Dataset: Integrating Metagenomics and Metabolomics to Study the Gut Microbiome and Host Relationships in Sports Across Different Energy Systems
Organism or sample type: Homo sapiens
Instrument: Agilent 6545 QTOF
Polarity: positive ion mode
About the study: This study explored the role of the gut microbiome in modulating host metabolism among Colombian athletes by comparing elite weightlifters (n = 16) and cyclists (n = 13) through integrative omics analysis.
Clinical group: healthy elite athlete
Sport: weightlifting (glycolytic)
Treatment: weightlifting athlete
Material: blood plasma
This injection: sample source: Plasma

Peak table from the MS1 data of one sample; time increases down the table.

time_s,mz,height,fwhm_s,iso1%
789,279.232,6.7e3,6,-
789,360.291,6.3e3,4,-
789,529.376,4.2e3,7,29
789,904.479,3.6e3,20,-
789,221.190,2.6e3,5,-
789,447.347,2.4e3,6,-
789,323.277,2.2e3,5,-
789,483.370,1.9e3,7,-
789,102.955,1.8e3,6,-
789,908.509,1.6e3,23,-
789,654.424,1.4e3,4,-
789,504.341,1.3e3,9,-
789,79.938,1.2e3,22,-
789,921.459,1.2e3,24,-
790,619.312,2.8e3,5,-
790,291.232,2.6e3,10,-
790,247.206,2.3e3,10,-
790,881.486,2.0e3,15,-
790,122.054,1.4e3,32,-
790,771.637,1.2e3,10,-
791,485.349,3.9e3,8,38
791,441.322,3.8e3,10,27
791,810.657,3.1e3,5,-
791,397.295,2.6e3,14,-
791,349.295,1.6e3,61,-
791,729.621,1.3e3,9,-
792,548.405,2.8e3,12,-
792,414.322,2.6e3,7,34
792,349.274,2.1e3,4,-
792,769.553,1.7e3,18,-
792,271.154,1.4e3,15,-
793,556.443,5.3e3,9,30
793,619.295,5.1e3,5,34
793,607.291,2.5e3,7,-
793,648.281,1.9e3,11,-
793,316.026,1.8e3,4,-
793,618.263,1.3e3,7,-
793,503.255,1.2e3,5,-
794,1074.195,8.2e3,4,119
794,550.830,6.7e3,4,107
794,798.035,6.6e3,5,79
794,812.511,6.3e3,4,80
794,580.292,6.1e3,5,43
794,869.374,5.5e3,7,55
794,125.000,5.2e3,6,-
794,797.038,4.7e3,4,84
794,543.345,4.6e3,4,-
794,808.032,4.3e3,4,36
794,258.111,4.1e3,5,-
794,535.857,3.4e3,4,-
794,535.355,3.1e3,5,-
794,641.451,3.1e3,4,-
794,1091.701,3.1e3,5,58
794,805.027,2.8e3,4,-
794,592.348,2.4e3,6,-
794,608.324,2.4e3,7,-
794,681.430,2.0e3,7,73
794,616.269,1.9e3,7,-
794,891.356,1.8e3,8,-
794,614.340,1.7e3,7,-
794,864.481,1.7e3,15,-
794,825.504,1.6e3,4,-
794,842.986,1.5e3,5,-
794,811.369,1.4e3,5,-
794,943.115,1.4e3,4,146
794,926.138,1.3e3,4,104
794,563.822,1.3e3,4,-
794,636.401,1.2e3,6,-
794,683.434,1.1e3,7,-
795,623.291,8.0e3,7,41
795,487.281,6.7e3,7,28
795,550.387,4.4e3,6,44
795,314.030,3.9e3,6,-
795,606.288,3.9e3,8,-
795,566.341,3.3e3,6,-
795,561.820,1.9e3,5,-
795,568.337,1.7e3,7,-
795,820.614,1.5e3,13,-
795,797.654,1.3e3,10,-
795,564.362,1.2e3,8,-
795,942.111,1.2e3,4,-
796,662.254,2.9e3,9,35
796,613.262,2.1e3,8,-
797,646.279,8.1e3,9,53
797,600.469,4.0e3,10,-
797,746.569,1.9e3,15,-
797,820.585,1.3e3,12,-
797,681.245,1.3e3,8,-
799,881.488,2.2e3,8,-
799,725.557,1.5e3,46,-
799,781.616,1.4e3,4,-
799,719.572,1.2e3,47,-
800,644.495,3.5e3,8,55
800,781.592,2.2e3,16,-
800,121.039,1.7e3,7,-
800,282.251,1.1e3,15,-
800,768.479,1.6e3,4,-
800,472.326,1.5e3,8,-
800,121.072,1.4e3,17,-
800,591.460,1.1e3,8,-
801,281.051,2.7e3,6,-
801,163.075,2.3e3,26,-
801,675.509,1.2e3,25,-
802,486.379,3.0e3,4,-
803,820.600,1.7e3,6,-
803,325.235,1.6e3,4,-
803,223.169,1.4e3,9,-
803,825.562,1.2e3,15,-
804,376.319,3.3e3,4,-
804,769.555,1.8e3,18,-
804,79.939,1.6e3,12,-
804,489.357,1.5e3,11,-
804,283.264,1.4e3,7,-
804,86.941,1.2e3,15,-
805,780.590,4.7e3,11,-
805,121.028,2.6e3,11,-
805,776.572,2.1e3,21,53
805,346.009,1.9e3,57,-
805,114.091,1.7e3,48,-
805,341.287,1.6e3,15,-
805,149.036,1.4e3,29,-
805,722.537,1.4e3,10,-
805,232.171,1.2e3,9,-
805,773.622,1.1e3,30,-
806,583.326,4.5e3,7,35
806,592.470,1.9e3,34,51
807,468.442,5.1e3,6,32
807,84.946,1.8e3,96,-
807,279.094,1.8e3,7,-
807,750.544,1.4e3,34,-
808,341.306,1.5e3,11,-
808,752.560,1.2e3,42,-
808,747.608,1.2e3,35,-
809,503.335,3.6e3,5,-
809,261.221,1.8e3,8,-
809,177.112,1.5e3,59,-
809,101.060,1.4e3,18,-
809,858.495,1.4e3,14,-
809,787.718,1.2e3,10,-
810,97.065,3.4e3,7,-
810,572.370,3.0e3,5,40
810,219.175,2.6e3,5,-
810,886.502,1.7e3,34,63
810,131.085,1.6e3,11,-
810,785.701,1.4e3,20,-
810,222.113,1.4e3,42,-
811,157.122,3.7e3,5,-
811,688.522,3.7e3,5,-
811,97.101,2.9e3,7,-
811,287.223,2.1e3,5,-
811,820.599,1.5e3,5,-
811,245.175,1.5e3,5,-
811,203.127,1.5e3,8,-
811,355.070,1.4e3,9,-
812,195.122,1.9e3,64,-
812,467.372,1.7e3,5,-
813,505.351,8.0e3,5,-
813,282.279,3.0e3,5,-
813,149.096,2.0e3,9,-
813,117.935,1.6e3,22,-
813,798.634,1.4e3,5,-
813,735.570,1.2e3,12,-
814,644.494,4.4e3,6,51
814,223.170,4.3e3,4,-
814,228.233,3.9e3,4,-
814,692.495,1.9e3,26,-
814,716.518,1.3e3,26,-
814,464.388,1.3e3,6,-
814,789.655,1.3e3,8,-
815,116.972,3.9e3,109,-
815,463.342,2.6e3,44,-
815,450.319,2.3e3,10,-
816,600.469,6.4e3,5,36
816,579.221,1.9e3,15,-
816,648.469,1.8e3,14,-
816,55.054,1.7e3,27,-
816,121.040,1.6e3,24,-
816,59.049,1.3e3,9,-
817,199.170,4.5e3,6,-
817,344.317,2.8e3,4,-
817,274.181,1.5e3,6,-
817,529.376,1.3e3,11,-
817,865.487,1.3e3,14,-
817,132.102,1.2e3,7,-
817,175.147,1.1e3,12,-
818,552.403,5.1e3,5,39
818,580.418,2.5e3,9,78
818,386.382,2.5e3,39,-
818,604.442,1.9e3,10,-
818,59.931,1.6e3,15,-
818,764.525,1.3e3,12,-
819,556.443,6.9e3,6,30
819,574.265,2.7e3,16,-
819,105.034,1.9e3,37,-
819,102.955,1.7e3,77,-
819,230.248,1.3e3,69,-
819,902.484,1.3e3,13,-
819,823.540,1.2e3,27,-
820,532.374,4.2e3,6,44
820,864.489,1.6e3,23,-
820,789.671,1.1e3,10,-
821,512.415,7.3e3,5,-
821,771.640,1.6e3,9,-
821,104.107,1.5e3,10,-
821,207.174,1.3e3,12,-
821,150.026,1.3e3,7,-
822,561.414,3.5e3,3,-
822,107.049,3.3e3,28,-
822,530.358,2.3e3,6,-
822,560.415,2.0e3,12,-
822,788.554,1.8e3,12,-
822,719.538,1.2e3,17,-
822,585.376,1.2e3,29,-
823,468.390,7.1e3,6,41
823,399.326,6.8e3,5,-
823,129.019,4.3e3,9,-
823,558.402,4.3e3,5,57
823,425.215,3.9e3,5,-
823,139.003,2.2e3,10,-
823,617.475,2.0e3,26,-
823,628.464,1.6e3,15,-
823,149.046,1.2e3,39,-
824,325.180,7.9e3,5,-
824,481.351,4.6e3,4,38
824,185.081,4.0e3,4,-
824,451.364,2.3e3,6,-
824,111.008,1.8e3,5,-
824,115.964,1.7e3,45,-
824,223.169,1.6e3,5,-
824,922.465,1.5e3,21,-
824,429.319,1.2e3,23,-
824,516.388,1.2e3,7,-
825,376.319,6.1e3,7,33
825,424.364,4.9e3,6,25
825,407.337,4.8e3,8,-
825,479.370,4.4e3,4,-
825,118.967,2.6e3,13,-
825,339.271,2.5e3,10,-
825,779.540,1.4e3,41,-
825,672.493,1.2e3,19,-
825,885.524,1.1e3,6,-
826,485.291,5.1e3,6,-
826,319.285,4.6e3,9,-
826,536.391,4.3e3,7,70
826,538.389,4.0e3,7,41
826,319.299,3.5e3,8,-
826,568.459,2.4e3,5,-
826,297.242,1.8e3,13,-
826,372.254,1.8e3,4,-
826,151.096,1.7e3,9,-
826,177.127,1.4e3,20,-
826,830.614,1.2e3,16,-
826,776.569,1.1e3,9,-
827,386.233,5.8e3,5,-
827,205.122,1.8e3,9,-
827,838.555,1.7e3,12,-
827,479.335,1.7e3,64,-
827,122.054,1.6e3,28,-
827,480.426,1.4e3,13,-
827,163.112,1.4e3,6,-
827,834.649,1.4e3,26,-
827,535.399,1.2e3,14,-
827,385.293,1.2e3,8,-
828,514.377,2.8e3,8,64
828,406.330,2.0e3,46,-
828,158.154,1.6e3,23,-
828,421.332,1.6e3,5,-
828,902.487,1.3e3,8,-
828,797.654,1.3e3,13,-
828,690.561,1.2e3,10,-
829,57.070,1.7e3,37,-
829,864.499,1.3e3,26,-
829,59.050,1.3e3,12,-
830,449.363,3.3e3,7,-
830,621.499,2.2e3,23,-
830,253.253,1.9e3,27,-
830,724.524,1.9e3,31,-
830,825.562,1.5e3,32,-
830,580.503,1.4e3,13,-
830,878.481,1.2e3,8,-
830,835.665,1.1e3,11,-
831,507.367,5.9e3,11,-
831,299.259,2.9e3,10,-
831,399.251,1.9e3,47,-
831,492.366,1.8e3,7,48
831,907.496,1.8e3,34,-
831,794.525,1.7e3,9,-
831,459.308,1.6e3,10,-
831,807.632,1.6e3,24,-
831,222.113,1.5e3,28,-
831,865.526,1.5e3,37,-
831,910.516,1.5e3,36,-
831,890.527,1.3e3,39,-
832,281.248,7.2e3,23,28
832,456.405,5.3e3,4,-
832,388.395,3.7e3,5,-
832,772.617,3.5e3,41,-
832,337.202,2.3e3,6,-
832,485.381,2.0e3,18,-
832,798.538,1.9e3,22,69
832,628.375,1.6e3,15,-
832,706.538,1.5e3,40,-
832,727.574,1.4e3,18,-
832,658.510,1.3e3,17,-
832,281.266,1.2e3,10,-
833,507.272,7.7e3,4,-
833,133.101,5.7e3,5,-
833,523.247,5.0e3,5,-
833,485.323,2.2e3,17,-
833,189.112,2.1e3,4,-
833,429.334,1.9e3,10,-
833,171.102,1.7e3,5,-
833,338.377,1.4e3,45,-
833,177.112,1.4e3,28,-
833,921.456,1.4e3,14,-
833,855.583,1.2e3,42,-
834,718.577,2.6e3,16,-
834,467.373,2.2e3,9,-
834,597.510,2.0e3,25,-
834,502.330,1.9e3,43,-
834,466.361,1.7e3,13,-
834,445.332,1.7e3,24,-
834,431.352,1.7e3,37,-
834,614.484,1.6e3,23,-
834,789.672,1.5e3,8,-
834,724.522,1.4e3,8,-
834,890.499,1.3e3,14,-
834,923.495,1.2e3,32,-
835,447.347,4.0e3,12,40
835,531.366,2.7e3,5,-
835,750.499,2.0e3,8,45
835,441.297,1.8e3,9,-
835,820.582,1.8e3,27,-
835,861.501,1.4e3,43,-
835,828.552,1.4e3,44,-
835,863.509,1.3e3,15,-
835,733.606,1.2e3,18,-
836,194.118,4.6e3,142,-
836,273.186,2.5e3,6,-
836,810.710,1.9e3,8,-
836,817.591,1.8e3,46,-
836,593.476,1.5e3,25,-
836,599.505,1.3e3,45,-
836,62.929,1.3e3,31,-
836,755.605,1.2e3,11,-
836,559.472,1.2e3,7,-
837,904.478,6.7e3,46,-
837,536.408,6.1e3,7,45
837,478.330,3.6e3,75,-
837,679.510,2.4e3,50,-
837,124.999,1.7e3,19,-
837,826.548,1.6e3,9,-
837,890.515,1.5e3,13,-
837,924.492,1.4e3,7,-
837,140.069,1.3e3,14,-
837,912.523,1.3e3,13,-
838,479.371,4.1e3,5,-
838,908.508,2.8e3,39,69
838,228.269,2.2e3,15,-
838,797.654,1.9e3,11,-
838,788.554,1.8e3,7,-
838,223.170,1.3e3,9,-
838,473.364,1.3e3,5,-
838,812.559,1.3e3,8,-
838,880.522,1.3e3,7,-
838,916.516,1.2e3,16,-
839,787.664,6.4e3,9,-
839,880.479,4.8e3,26,-
839,706.474,2.0e3,12,-
839,491.374,1.8e3,10,-
839,93.956,1.8e3,39,-
839,97.101,1.7e3,39,-
839,848.551,1.6e3,21,-
839,823.538,1.4e3,5,-
839,75.954,1.3e3,37,-
840,930.494,2.1e3,30,-
840,781.617,2.0e3,21,-
840,932.505,1.7e3,39,-
840,798.631,1.3e3,12,-
841,450.320,4.6e3,6,-
841,428.339,3.0e3,5,-
841,501.395,2.1e3,5,-
841,283.264,1.7e3,17,-
841,811.724,1.7e3,22,-
841,386.401,1.5e3,5,-
841,852.554,1.2e3,13,-
842,584.489,1.6e3,8,-
842,212.238,1.3e3,10,-
842,570.459,1.2e3,6,-
843,135.081,6.5e3,5,-
843,85.029,4.7e3,4,-
843,251.129,4.6e3,5,-
843,99.044,4.2e3,3,-
843,247.133,3.8e3,4,-
843,141.091,3.6e3,5,-
843,99.081,3.5e3,4,-
843,87.081,3.4e3,5,-
843,103.076,2.7e3,4,-
843,543.343,2.6e3,4,-
843,662.448,2.4e3,11,-
